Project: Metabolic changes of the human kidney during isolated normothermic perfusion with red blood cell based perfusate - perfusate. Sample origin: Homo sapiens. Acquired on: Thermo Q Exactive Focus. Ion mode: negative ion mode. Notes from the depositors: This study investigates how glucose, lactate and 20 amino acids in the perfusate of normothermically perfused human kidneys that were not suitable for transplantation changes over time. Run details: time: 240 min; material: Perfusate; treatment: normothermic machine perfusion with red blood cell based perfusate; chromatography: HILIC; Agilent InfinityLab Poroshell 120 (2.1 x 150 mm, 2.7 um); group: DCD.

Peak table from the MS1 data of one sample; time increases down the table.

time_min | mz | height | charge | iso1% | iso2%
11.36 | 463.978 | 1.0e5 | - | - | -
11.36 | 122.907 | 7.3e4 | - | - | -
11.36 | 114.934 | 4.1e4 | - | - | -
11.36 | 288.201 | 3.3e4 | - | - | -
11.36 | 144.066 | 3.1e4 | - | - | -
11.36 | 142.051 | 3.0e4 | - | - | -
11.37 | 387.997 | 2.6e5 | - | - | -
11.37 | 140.917 | 1.2e5 | - | - | -
11.37 | 418.031 | 7.4e4 | - | - | -
11.37 | 271.065 | 5.7e4 | - | - | -
11.37 | 143.915 | 5.3e4 | - | - | -
11.37 | 556.155 | 3.8e4 | - | - | -
11.37 | 180.066 | 3.5e4 | - | - | -
11.38 | 348.103 | 1.4e5 | - | - | -
11.38 | 461.980 | 1.0e5 | - | - | -
11.38 | 159.077 | 6.0e4 | - | - | -
11.38 | 370.061 | 4.8e4 | - | - | -
11.38 | 226.072 | 3.8e4 | - | - | -
11.38 | 171.006 | 4.4e4 | - | - | -
11.38 | 212.971 | 3.3e4 | - | - | -
11.38 | 198.077 | 2.8e4 | - | - | -
11.39 | 194.915 | 5.0e4 | - | - | -
11.39 | 119.070 | 4.3e4 | - | - | -
11.39 | 125.024 | 3.3e4 | - | - | -
11.39 | 144.975 | 3.1e4 | - | - | -
11.40 | 126.056 | 5.9e4 | - | - | -
11.40 | 310.054 | 4.8e4 | - | - | -
11.40 | 168.050 | 1.2e5 | - | - | -
11.40 | 136.891 | 6.0e4 | - | - | -
11.40 | 160.954 | 2.8e4 | - | - | -
11.41 | 503.161 | 1.8e5 | 1 | 26 | -
11.41 | 167.057 | 1.3e5 | - | - | -
11.41 | 245.015 | 4.8e4 | - | - | -
11.42 | 172.958 | 1.9e5 | - | - | -
11.42 | 175.036 | 8.4e4 | - | - | -
11.42 | 167.983 | 8.0e4 | - | - | -
11.42 | 136.991 | 4.8e4 | - | - | -
11.42 | 181.009 | 3.1e4 | - | - | -
11.43 | 270.003 | 8.3e4 | - | - | -
11.43 | 110.985 | 8.0e4 | - | - | -
11.43 | 151.026 | 3.8e4 | - | - | -
11.43 | 237.894 | 3.4e4 | - | - | -
11.43 | 156.005 | 1.3e5 | - | - | -
11.43 | 202.945 | 4.1e4 | - | - | -
11.43 | 122.033 | 3.5e4 | - | - | -
11.43 | 235.896 | 3.5e4 | - | - | -
11.43 | 436.059 | 3.4e4 | - | - | -
11.43 | 161.913 | 2.8e4 | - | - | -
11.43 | 154.947 | 2.8e4 | - | - | -
11.44 | 247.990 | 7.7e4 | - | - | -
11.45 | 95.980 | 9.0e4 | - | - | -
11.45 | 235.953 | 4.8e4 | - | - | -
11.45 | 232.979 | 4.6e4 | - | - | -
11.45 | 237.949 | 3.2e4 | - | - | -
11.46 | 190.035 | 1.0e5 | - | - | -
11.46 | 142.979 | 6.7e4 | - | - | -
11.46 | 159.077 | 5.7e4 | - | - | -
11.46 | 122.025 | 3.7e4 | - | - | -
11.46 | 122.032 | 3.6e4 | - | - | -
11.46 | 181.071 | 2.8e4 | - | - | -
11.46 | 96.976 | 1.1e5 | - | - | -
11.47 | 231.014 | 2.8e4 | - | - | -
11.47 | 210.992 | 6.0e4 | - | - | -
11.47 | 331.114 | 4.0e4 | - | - | -
11.47 | 225.008 | 3.9e4 | - | - | -
11.47 | 308.060 | 3.7e4 | - | - | -
11.47 | 281.014 | 2.8e4 | - | - | -
11.48 | 157.005 | 6.6e4 | - | - | -
11.48 | 615.174 | 5.3e4 | - | - | -
11.48 | 303.083 | 4.4e4 | - | - | -
11.48 | 461.077 | 3.3e4 | - | - | -
11.48 | 271.998 | 3.1e4 | - | - | -
11.48 | 349.073 | 2.8e4 | - | - | -
11.49 | 311.086 | 1.1e5 | - | - | -
11.49 | 555.153 | 9.4e4 | - | - | -
11.49 | 576.189 | 6.1e4 | - | - | -
11.49 | 229.001 | 3.2e4 | - | - | -
11.49 | 176.949 | 3.2e4 | - | - | -
11.49 | 463.012 | 2.9e4 | - | - | -
11.49 | 189.088 | 6.6e4 | - | - | -
11.49 | 389.029 | 5.2e4 | - | - | -
11.49 | 76.970 | 5.1e4 | - | - | -
11.49 | 364.055 | 4.2e4 | - | - | -
11.49 | 465.010 | 3.3e4 | - | - | -
11.50 | 271.093 | 2.1e5 | 1 | 13 | -
11.50 | 205.071 | 9.0e4 | - | - | -
11.50 | 184.994 | 4.4e4 | - | - | -
11.50 | 122.032 | 2.8e4 | - | - | -
11.51 | 158.993 | 1.4e5 | - | - | -
11.51 | 427.007 | 4.1e4 | - | - | -
11.51 | 403.076 | 3.3e4 | - | - | -
11.51 | 142.996 | 6.9e4 | - | - | -
11.52 | 159.077 | 4.0e4 | - | - | -
11.52 | 218.030 | 3.3e4 | - | - | -
11.53 | 189.077 | 6.4e4 | - | - | -
11.54 | 227.103 | 2.8e4 | - | - | -
11.54 | 98.972 | 2.1e5 | - | - | -
11.54 | 290.088 | 1.7e5 | - | - | -
11.54 | 191.056 | 9.9e4 | - | - | -
11.54 | 202.035 | 9.7e4 | - | - | -
